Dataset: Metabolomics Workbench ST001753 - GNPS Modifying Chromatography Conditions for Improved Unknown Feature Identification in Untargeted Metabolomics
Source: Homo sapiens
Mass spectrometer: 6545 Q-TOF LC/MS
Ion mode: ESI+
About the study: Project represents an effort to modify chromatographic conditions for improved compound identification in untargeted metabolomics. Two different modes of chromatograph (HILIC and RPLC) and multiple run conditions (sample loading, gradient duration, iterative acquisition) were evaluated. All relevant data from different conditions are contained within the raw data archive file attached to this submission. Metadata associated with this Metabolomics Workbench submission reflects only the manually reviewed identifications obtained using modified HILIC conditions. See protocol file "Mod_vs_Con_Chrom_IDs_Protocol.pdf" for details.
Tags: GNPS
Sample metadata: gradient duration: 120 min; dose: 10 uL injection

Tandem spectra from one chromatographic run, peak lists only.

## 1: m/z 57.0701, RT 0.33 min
m=41.0389 i=1.00

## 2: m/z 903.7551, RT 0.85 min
m=45.0488 i=0.28; m=59.0671 i=1.00; m=293.2784 i=0.31; m=489.4809 i=0.26; m=575.6492 i=0.66; m=576.6524 i=0.88; m=577.6668 i=0.55; m=587.6174 i=0.41; m=601.6724 i=0.49; m=603.6877 i=0.83; m=604.6223 i=0.50; m=604.6937 i=0.85; m=605.6324 i=0.78; m=606.6358 i=0.36; m=613.6398 i=0.57; m=629.6405 i=0.27; m=630.6432 i=0.84; m=631.6568 i=0.80; m=745.7987 i=0.24; m=868.9470 i=0.51; m=869.9521 i=0.48; m=886.9594 i=0.23

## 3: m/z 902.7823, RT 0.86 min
m=59.0673 i=0.25; m=275.2611 i=0.21; m=293.2777 i=0.17; m=313.3423 i=0.11; m=573.6330 i=0.17; m=575.6496 i=0.57; m=576.6516 i=0.11; m=577.6624 i=0.13; m=601.6738 i=0.24; m=602.6765 i=0.16; m=603.6155 i=0.25; m=603.6872 i=1.00; m=604.6892 i=0.24; m=605.6320 i=0.32; m=605.7020 i=0.20; m=606.6334 i=0.11; m=611.6245 i=0.23; m=629.6403 i=0.69; m=630.6423 i=0.20; m=631.6549 i=0.30; m=867.9362 i=0.23; m=868.9401 i=0.13

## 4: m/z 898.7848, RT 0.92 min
m=81.0822 i=0.04; m=245.2821 i=0.04; m=261.2780 i=0.05; m=263.2982 i=0.06; m=277.2792 i=0.05; m=287.3020 i=0.07; m=337.3521 i=0.04; m=339.3701 i=0.07; m=575.6480 i=0.07; m=576.6492 i=0.04; m=577.6609 i=0.11; m=599.6541 i=0.76; m=600.6578 i=0.15; m=601.6704 i=1.00; m=602.6744 i=0.13; m=603.6860 i=0.16; m=615.6524 i=0.05; m=616.6567 i=0.05; m=617.6641 i=0.04; m=625.6781 i=0.08; m=881.9869 i=0.28; m=882.9910 i=0.08

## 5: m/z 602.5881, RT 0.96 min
m=99.0973 i=1.00; m=121.1211 i=0.19; m=133.1115 i=0.38; m=163.1795 i=0.42; m=236.2873 i=0.45; m=366.4520 i=0.82; m=404.1062 i=0.04; m=427.5252 i=0.11; m=435.1328 i=0.32; m=479.7159 i=0.21; m=542.4653 i=0.33; m=546.6337 i=0.44; m=546.6925 i=0.06; m=567.4996 i=0.19; m=585.6431 i=0.29; m=602.5878 i=0.44

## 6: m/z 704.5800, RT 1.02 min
m=184.0734 i=1.00; m=185.0763 i=0.16; m=704.5786 i=0.16

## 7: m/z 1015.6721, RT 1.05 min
m=184.0752 i=0.10; m=282.2701 i=0.02; m=494.3289 i=0.01; m=496.3402 i=0.12; m=496.4148 i=0.01; m=520.3404 i=0.18; m=623.4349 i=0.02; m=996.9457 i=0.01; m=1015.6722 i=1.00

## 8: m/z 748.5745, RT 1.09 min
m=44.0495 i=0.03; m=124.9988 i=0.03; m=184.0732 i=1.00; m=185.0766 i=0.11; m=359.2568 i=0.05; m=361.2726 i=0.03; m=364.2589 i=0.14; m=385.2740 i=0.48; m=607.5103 i=0.14

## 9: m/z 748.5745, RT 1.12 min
m=44.0491 i=0.06; m=184.0725 i=1.00; m=185.0751 i=0.09; m=359.2577 i=0.06; m=361.2695 i=0.04; m=364.2607 i=0.33; m=385.2731 i=0.58; m=607.5117 i=0.13

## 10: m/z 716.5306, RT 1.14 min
m=41.0373 i=0.05; m=104.1057 i=0.04; m=184.0717 i=0.54; m=239.2371 i=0.03; m=337.2695 i=0.03; m=476.3143 i=0.05; m=575.5015 i=1.00; m=576.5170 i=0.04; m=698.5496 i=0.04

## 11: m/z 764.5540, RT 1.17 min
m=86.0587 i=0.07; m=86.0910 i=0.06; m=95.0827 i=0.03; m=98.9811 i=0.04; m=107.0838 i=0.05; m=150.1075 i=0.06; m=184.0713 i=1.00; m=185.0515 i=0.05; m=185.0741 i=0.11; m=186.0744 i=0.29; m=187.0721 i=0.06; m=214.1637 i=0.04; m=387.2867 i=0.05; m=459.2504 i=0.03; m=547.4709 i=0.05; m=596.2500 i=0.04; m=623.5019 i=0.94; m=624.5070 i=0.03

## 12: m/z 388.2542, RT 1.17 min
m=45.0321 i=0.39; m=89.0573 i=1.00; m=105.0667 i=0.07; m=133.0824 i=0.62; m=177.1102 i=0.14; m=371.2227 i=0.07

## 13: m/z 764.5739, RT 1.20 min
m=69.0254 i=0.04; m=184.0721 i=1.00; m=185.0737 i=0.14; m=186.0767 i=0.14; m=187.0697 i=0.04; m=210.1448 i=0.06; m=239.2263 i=0.06; m=247.1481 i=0.05; m=387.2826 i=0.07; m=467.4012 i=0.05; m=478.2951 i=0.03; m=492.4312 i=0.03; m=493.4189 i=0.03; m=510.2982 i=0.05; m=519.4119 i=0.05; m=547.4612 i=0.06; m=621.4893 i=0.04; m=623.3756 i=0.04; m=623.5048 i=0.92; m=705.4731 i=0.04; m=707.5513 i=0.04; m=746.5011 i=0.04

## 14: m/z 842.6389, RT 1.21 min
m=57.0315 i=0.06; m=137.1280 i=0.08; m=184.0706 i=0.64; m=211.1484 i=0.05; m=257.1809 i=0.04; m=261.2045 i=0.04; m=482.3301 i=0.04; m=545.4498 i=0.03; m=547.4755 i=0.04; m=783.5659 i=0.03; m=784.4330 i=0.05; m=784.5811 i=1.00; m=785.5939 i=0.03; m=842.6486 i=0.13

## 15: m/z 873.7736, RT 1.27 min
m=133.0853 i=0.19; m=134.0904 i=0.11; m=263.2372 i=0.19; m=264.2430 i=0.22; m=278.2572 i=0.11; m=313.2701 i=0.11; m=317.2599 i=0.28; m=339.2794 i=0.10; m=432.3874 i=0.19; m=572.4641 i=0.12; m=573.4783 i=0.23; m=574.4905 i=0.38; m=575.5007 i=0.43; m=576.4425 i=0.09; m=576.5089 i=1.00; m=577.5065 i=0.11; m=599.4953 i=0.26; m=600.5087 i=0.88; m=602.5142 i=0.19; m=617.4995 i=0.12; m=856.7393 i=0.16; m=873.7764 i=0.68

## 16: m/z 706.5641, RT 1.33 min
m=179.0911 i=0.03; m=184.0629 i=1.00; m=185.0663 i=0.12; m=186.0672 i=0.13

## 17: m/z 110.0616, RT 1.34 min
m=41.0312 i=0.15; m=42.0280 i=0.23; m=44.0047 i=0.09; m=54.0354 i=0.13; m=55.0459 i=0.10; m=65.0306 i=1.00; m=65.0603 i=0.05; m=66.0255 i=0.13; m=67.0336 i=0.10; m=69.0236 i=0.06; m=80.0390 i=0.14; m=82.0568 i=0.13; m=92.0407 i=0.12; m=93.0243 i=0.12

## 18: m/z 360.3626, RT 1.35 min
m=57.0259 i=0.39; m=78.9767 i=0.36; m=91.0432 i=0.55; m=96.0802 i=0.61; m=96.1051 i=0.10; m=96.1188 i=0.06; m=100.1042 i=0.10; m=107.0742 i=0.67; m=109.0912 i=0.43; m=119.0759 i=0.55; m=149.8155 i=0.05; m=160.1123 i=0.09; m=161.0822 i=0.09; m=183.1049 i=0.16; m=207.0853 i=0.21; m=207.1088 i=0.05; m=228.2619 i=0.10; m=261.1718 i=0.39; m=268.2871 i=1.00; m=314.1048 i=0.28; m=342.2305 i=0.15; m=344.2820 i=0.08

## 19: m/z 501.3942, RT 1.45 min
m=71.0791 i=0.10; m=81.0646 i=0.14; m=95.0795 i=0.41; m=119.0439 i=0.13; m=137.1272 i=0.09; m=157.1159 i=0.08; m=161.1252 i=0.08; m=165.1195 i=0.10; m=175.1420 i=0.07; m=197.1217 i=0.09; m=257.1780 i=0.15; m=264.1922 i=0.09; m=367.2552 i=0.07; m=389.2607 i=0.14; m=393.2885 i=0.07; m=430.3010 i=0.07; m=430.3350 i=0.08; m=441.3640 i=0.07; m=448.3449 i=0.07; m=465.3672 i=0.31; m=483.3749 i=0.18; m=501.3873 i=1.00

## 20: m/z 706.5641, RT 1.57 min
m=184.0701 i=1.00; m=185.0724 i=0.18; m=186.0748 i=0.09

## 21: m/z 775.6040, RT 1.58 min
m=184.0703 i=1.00; m=185.0735 i=0.18; m=385.2703 i=0.06; m=390.2664 i=0.07; m=757.5551 i=0.11; m=775.6066 i=0.43

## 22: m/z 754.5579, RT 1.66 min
m=44.0496 i=0.08; m=86.0901 i=0.08; m=91.0542 i=0.05; m=105.0704 i=0.04; m=131.0615 i=0.05; m=133.1003 i=0.05; m=155.1753 i=0.07; m=184.0736 i=1.00; m=281.2800 i=0.06; m=296.3233 i=0.06; m=362.2784 i=0.11; m=363.2585 i=0.07; m=363.2874 i=0.17; m=386.2438 i=0.07; m=392.2894 i=0.08; m=393.3009 i=0.06; m=405.3558 i=0.08; m=467.4065 i=0.07; m=574.5465 i=0.05; m=611.5317 i=0.05; m=613.5502 i=0.20; m=734.0222 i=0.05

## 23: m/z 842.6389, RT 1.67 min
m=59.0451 i=0.12; m=59.0572 i=0.09; m=117.0828 i=0.05; m=184.0668 i=0.59; m=189.1574 i=0.03; m=217.1815 i=0.10; m=307.2023 i=0.05; m=446.3059 i=0.06; m=465.3400 i=0.07; m=784.4741 i=0.04; m=784.5838 i=1.00; m=784.6858 i=0.03; m=785.5291 i=0.04; m=825.5169 i=0.04

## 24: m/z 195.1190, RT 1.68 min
m=45.0291 i=0.15; m=82.0600 i=0.36; m=83.0566 i=0.13; m=94.0593 i=0.23; m=98.0545 i=0.10; m=99.0875 i=0.36; m=99.1270 i=0.03; m=121.0601 i=0.10; m=122.0653 i=0.13; m=125.0638 i=0.14; m=135.0584 i=0.19; m=135.0741 i=0.26; m=135.1094 i=0.16; m=136.0601 i=0.07; m=138.0605 i=1.00; m=138.1037 i=0.05

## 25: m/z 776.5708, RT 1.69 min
m=43.0149 i=0.17; m=60.0758 i=0.10; m=114.0455 i=0.10; m=124.9834 i=0.06; m=135.1101 i=0.20; m=172.1191 i=0.15; m=184.0692 i=1.00; m=185.0700 i=0.29; m=221.0864 i=0.06; m=294.3056 i=0.09; m=307.2901 i=0.14; m=310.3006 i=0.16; m=361.2304 i=0.10; m=385.2693 i=0.79; m=385.7194 i=0.06; m=386.2791 i=0.12; m=387.2886 i=0.26; m=392.2880 i=0.56; m=635.4894 i=0.10; m=635.5334 i=0.49; m=758.5037 i=0.05; m=758.5572 i=0.28

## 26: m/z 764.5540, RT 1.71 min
m=44.0492 i=0.10; m=59.0488 i=0.04; m=98.0980 i=0.03; m=131.0853 i=0.04; m=181.0264 i=0.07; m=184.0734 i=0.59; m=185.0789 i=0.09; m=186.0520 i=0.03; m=186.0777 i=0.09; m=187.0794 i=0.05; m=189.1067 i=0.05; m=236.2369 i=0.07; m=282.2738 i=0.03; m=354.2791 i=0.04; m=387.2868 i=0.06; m=558.3961 i=0.03; m=575.5091 i=0.03; m=623.4990 i=1.00; m=700.5531 i=0.05; m=727.8622 i=0.04

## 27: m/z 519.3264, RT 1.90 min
m=45.0377 i=0.03; m=60.0873 i=0.04; m=86.1024 i=0.08; m=104.1138 i=1.00; m=131.0757 i=0.04; m=133.0932 i=0.07; m=135.0857 i=0.05; m=146.9902 i=0.05; m=166.0685 i=0.04; m=184.0804 i=0.95; m=258.1189 i=0.05; m=459.2544 i=0.06; m=460.2567 i=0.14; m=502.3384 i=0.06; m=519.3323 i=0.21

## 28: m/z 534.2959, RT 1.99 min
m=69.0664 i=0.06; m=89.0569 i=0.07; m=104.1058 i=1.00; m=133.0859 i=0.45; m=133.1295 i=0.03; m=149.0590 i=0.09; m=184.0749 i=0.09; m=185.0772 i=0.10; m=279.1381 i=0.11; m=395.2336 i=0.05; m=420.2500 i=0.05; m=475.2149 i=0.38; m=481.2956 i=0.04; m=515.4402 i=0.12; m=516.3083 i=0.13; m=516.3719 i=0.07; m=534.2919 i=0.38

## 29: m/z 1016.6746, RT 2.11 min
m=123.1146 i=0.01; m=184.0584 i=0.05; m=184.0719 i=0.05; m=308.2858 i=0.07; m=449.0455 i=0.01; m=492.8910 i=0.01; m=496.3351 i=0.15; m=497.3416 i=0.04; m=498.4328 i=0.02; m=520.3289 i=0.03; m=521.3370 i=0.06; m=632.7053 i=0.01; m=1009.9883 i=0.01; m=1016.6758 i=1.00

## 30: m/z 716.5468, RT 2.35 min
m=59.0445 i=0.05; m=109.1029 i=0.08; m=111.1148 i=0.05; m=175.1293 i=0.03; m=184.0721 i=0.56; m=185.0774 i=0.09; m=189.1618 i=0.05; m=265.1588 i=0.06; m=279.1689 i=0.07; m=414.2896 i=0.04; m=526.3317 i=0.04; m=575.5032 i=1.00; m=618.5704 i=0.03; m=662.7393 i=0.05; m=672.5416 i=0.04; m=698.5390 i=0.06
